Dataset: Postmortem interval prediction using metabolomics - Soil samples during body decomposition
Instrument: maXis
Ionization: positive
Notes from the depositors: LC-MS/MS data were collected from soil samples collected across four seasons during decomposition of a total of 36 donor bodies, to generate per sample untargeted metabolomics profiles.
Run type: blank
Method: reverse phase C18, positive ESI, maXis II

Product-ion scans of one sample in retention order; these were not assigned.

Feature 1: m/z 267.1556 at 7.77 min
mz	RA
265.118	100.0
206.122	94.7
249.151	60.5
251.200	46.0
233.081	39.5
231.183	34.2
233.194	26.3

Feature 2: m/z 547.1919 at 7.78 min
mz	RA
337.104	100.0
338.105	19.0
233.074	13.6
337.042	10.1
338.048	6.8
339.114	6.1
204.138	5.8
95.090	5.4
365.143	4.1
305.135	4.0
266.241	3.8
392.311	3.6
545.079	3.6
188.070	3.3
337.006	3.3
236.171	2.9
381.275	2.7
365.188	2.4
336.864	2.1
431.065	2.1
408.967	2.0

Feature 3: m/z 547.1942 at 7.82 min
mz	RA
337.103	100.0
233.074	32.3
338.114	21.6
337.038	16.7
365.120	7.6
251.141	7.5
339.086	6.2
234.015	5.7
234.097	5.3
235.060	5.3
465.254	4.2
338.067	2.5

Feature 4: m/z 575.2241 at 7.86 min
mz	RA
365.139	100.0
337.098	73.0
261.104	63.6
366.138	31.7
261.051	14.6
262.116	13.2
365.089	13.0
338.101	11.5
337.032	11.0
297.277	10.7
450.864	8.0
265.077	7.4
338.003	7.1
341.271	5.3
517.415	5.2
257.798	5.0
400.845	3.5
507.070	3.5
359.000	3.1
365.306	2.2

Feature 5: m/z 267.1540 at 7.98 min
mz	RA
267.154	100.0
211.110	18.1
250.197	16.7

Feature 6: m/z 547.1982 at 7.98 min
mz	RA
337.098	100.0
339.098	21.7
338.104	18.9
233.068	14.5
233.024	11.0
231.087	10.1
406.990	8.7
265.152	5.1
234.072	4.8
414.737	4.7
151.065	4.4
337.023	3.7
360.999	2.2

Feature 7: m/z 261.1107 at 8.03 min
mz	RA
261.111	100.0
233.910	3.9

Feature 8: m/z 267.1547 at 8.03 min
mz	RA
231.053	100.0
80.950	58.5
189.130	55.4
249.136	44.6

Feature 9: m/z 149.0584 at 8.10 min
mz	RA
149.060	100.0
149.029	10.2
149.114	9.7
149.090	9.1

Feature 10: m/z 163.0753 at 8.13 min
mz	RA
163.074	100.0
105.031	27.1

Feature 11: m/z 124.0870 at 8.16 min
mz	RA
124.087	100.0
124.055	10.5
124.040	5.8
123.085	3.9
123.958	3.2

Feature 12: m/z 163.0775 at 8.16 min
mz	RA
163.078	100.0
105.034	36.6
122.078	15.5
120.086	12.1
107.065	9.0

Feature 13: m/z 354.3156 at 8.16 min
mz	RA
354.319	100.0
331.293	52.7
332.264	17.2
95.023	15.1
332.308	14.2
147.084	13.1
313.264	12.7
113.077	11.2
295.175	11.2
131.141	10.5
221.113	10.5
97.047	9.9
317.079	6.0
226.914	5.2
349.264	5.2
207.157	4.5
352.240	4.3

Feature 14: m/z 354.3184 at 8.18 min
mz	RA
331.303	100.0
354.319	97.4
331.256	35.1
93.028	28.1
117.065	25.9
158.962	24.1
293.266	24.1
251.129	23.7
230.138	21.5
242.849	21.5
169.149	19.7
332.311	19.7
143.077	19.3
314.292	17.1
255.059	16.7
352.214	13.6
149.096	7.0
334.223	5.3
260.088	4.8

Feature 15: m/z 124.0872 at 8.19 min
mz	RA
124.086	100.0
97.079	8.6

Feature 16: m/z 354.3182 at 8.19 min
mz	RA
331.302	100.0
354.321	95.5
99.050	36.8
230.039	36.3
313.280	32.3
352.359	31.3
294.136	30.3
103.053	25.9
99.061	25.4
149.101	24.9
316.786	21.4
226.922	18.9
332.315	18.9
332.262	17.9
323.987	16.9
352.217	16.9
233.025	12.9
332.302	12.4
351.672	10.9

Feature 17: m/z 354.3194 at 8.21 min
mz	RA
331.292	100.0
332.285	79.7
257.233	59.5
352.202	58.3
351.308	42.8
331.255	39.3

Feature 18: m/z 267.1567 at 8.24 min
mz	RA
249.251	100.0
159.101	78.2
265.009	63.0
233.083	56.5

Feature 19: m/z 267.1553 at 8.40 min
mz	RA
267.153	100.0
249.151	24.0
250.122	17.9
197.019	14.5
250.198	13.6
251.188	13.0
244.039	12.1
218.259	5.2

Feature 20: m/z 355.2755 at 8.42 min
mz	RA
353.268	100.0
353.191	88.3
315.154	83.3
331.304	71.7
289.194	63.3
313.283	55.0
332.323	46.7

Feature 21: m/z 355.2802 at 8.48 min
mz	RA
355.275	100.0
269.177	14.0
353.252	13.6
335.331	11.6
353.115	7.8
234.072	6.9

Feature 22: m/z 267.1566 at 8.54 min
mz	RA
267.158	100.0
231.115	12.7
251.208	11.7
205.115	10.7

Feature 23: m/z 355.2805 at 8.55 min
mz	RA
355.280	100.0
353.765	12.7
141.123	10.8
331.318	7.0
353.248	6.6
222.052	5.9

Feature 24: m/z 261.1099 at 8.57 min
mz	RA
261.108	100.0
238.877	4.3

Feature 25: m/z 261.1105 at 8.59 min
mz	RA
261.108	100.0
139.071	4.2

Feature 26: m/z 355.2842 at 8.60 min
mz	RA
206.156	100.0
277.219	75.0
331.295	73.5
353.194	70.6
233.027	48.5

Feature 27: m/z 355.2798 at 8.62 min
mz	RA
355.282	100.0
163.073	13.0
227.114	7.9
246.022	5.7
349.313	5.2

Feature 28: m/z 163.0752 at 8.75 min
mz	RA
163.074	100.0
105.036	25.5

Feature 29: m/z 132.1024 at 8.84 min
mz	RA
132.100	100.0
86.098	31.9

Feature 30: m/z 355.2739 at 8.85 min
mz	RA
353.275	100.0
222.052	88.1
241.122	79.1
240.246	53.8
352.309	35.8
107.059	22.4

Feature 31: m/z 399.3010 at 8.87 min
mz	RA
397.398	100.0
271.079	59.6
337.100	40.4
262.111	36.7
347.077	29.4
380.357	23.8
156.873	13.8

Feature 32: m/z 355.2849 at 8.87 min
mz	RA
355.282	100.0
99.089	11.6
327.081	6.1

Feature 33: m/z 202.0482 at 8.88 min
mz	RA
202.045	100.0
98.109	15.2

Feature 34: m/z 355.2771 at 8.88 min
mz	RA
355.277	100.0
353.253	8.8
265.249	8.0
332.317	7.4
151.150	6.9
175.030	6.5
353.204	5.2
171.044	5.1

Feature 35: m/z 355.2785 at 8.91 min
mz	RA
311.029	100.0
331.325	100.0
339.258	76.8
331.266	59.0
313.942	33.9

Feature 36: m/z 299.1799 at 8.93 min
mz	RA
279.231	100.0
96.092	82.3
253.178	77.9
255.093	70.6
245.220	58.8
164.120	45.6

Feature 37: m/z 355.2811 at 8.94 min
mz	RA
353.267	100.0
275.151	69.3
161.079	68.0
150.104	57.3
335.224	56.0
337.288	53.3
207.073	46.7
353.222	44.0
242.838	40.0
314.286	38.7

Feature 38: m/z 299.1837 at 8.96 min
mz	RA
299.185	100.0
297.242	34.4
233.073	13.2
279.233	12.6
265.108	9.7
283.171	9.5
279.174	4.6

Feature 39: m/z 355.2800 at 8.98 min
mz	RA
355.284	100.0
353.241	23.3
125.099	12.2
337.228	8.2
222.066	5.4
353.384	4.9

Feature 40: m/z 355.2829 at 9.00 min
mz	RA
222.044	100.0
353.192	71.1
271.049	43.4
